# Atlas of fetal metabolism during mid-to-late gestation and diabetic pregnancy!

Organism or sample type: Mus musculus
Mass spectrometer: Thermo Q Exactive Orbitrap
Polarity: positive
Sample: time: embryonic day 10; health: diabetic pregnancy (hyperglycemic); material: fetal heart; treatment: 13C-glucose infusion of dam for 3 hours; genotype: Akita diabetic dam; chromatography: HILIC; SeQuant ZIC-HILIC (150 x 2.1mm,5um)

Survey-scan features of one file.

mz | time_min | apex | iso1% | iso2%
512.1654 | 5.45 | 1.7e4 | - | -
515.2030 | 5.45 | 1.6e4 | - | -
201.0624 | 5.50 | 1.3e5 | - | -
178.1074 | 5.50 | 1.2e5 | - | -
276.1958 | 5.50 | 1.1e5 | - | -
213.0943 | 5.50 | 1.0e5 | - | -
129.1025 | 5.50 | 8.6e4 | - | -
201.0801 | 5.50 | 8.3e4 | - | -
318.0700 | 5.50 | 7.6e4 | - | -
525.1656 | 5.50 | 7.0e4 | - | -
653.0924 | 5.50 | 6.5e4 | - | -
257.1860 | 5.50 | 3.6e4 | - | -
160.9666 | 5.50 | 3.6e4 | - | -
845.1415 | 5.50 | 3.5e4 | - | -
186.1490 | 5.50 | 2.6e4 | - | -
587.0190 | 5.50 | 2.5e4 | - | -
578.1429 | 5.50 | 2.5e4 | - | -
231.0628 | 5.50 | 2.5e4 | - | -
132.9649 | 5.50 | 1.8e4 | - | -
124.0971 | 5.50 | 1.6e4 | - | -
518.1764 | 5.56 | 2.3e5 | 16 | -
445.0611 | 5.56 | 1.4e5 | - | -
212.1057 | 5.56 | 1.4e5 | - | -
212.0586 | 5.56 | 1.1e5 | - | -
212.1036 | 5.56 | 1.1e5 | - | -
118.0714 | 5.56 | 1.0e5 | - | -
410.0871 | 5.56 | 5.6e4 | - | -
604.1393 | 5.56 | 5.1e4 | - | -
343.1529 | 5.56 | 4.9e4 | - | -
212.1087 | 5.56 | 4.8e4 | - | -
421.1084 | 5.56 | 4.1e4 | - | -
339.2025 | 5.56 | 3.9e4 | - | -
116.1436 | 5.56 | 3.6e4 | - | -
561.0233 | 5.56 | 2.7e4 | - | -
79.5320 | 5.56 | 2.5e4 | - | -
83.0498 | 5.56 | 2.3e4 | - | -
196.0971 | 5.56 | 2.3e4 | - | -
298.2740 | 5.56 | 2.2e4 | - | -
643.1563 | 5.56 | 2.1e4 | - | -
190.0500 | 5.56 | 1.9e4 | - | -
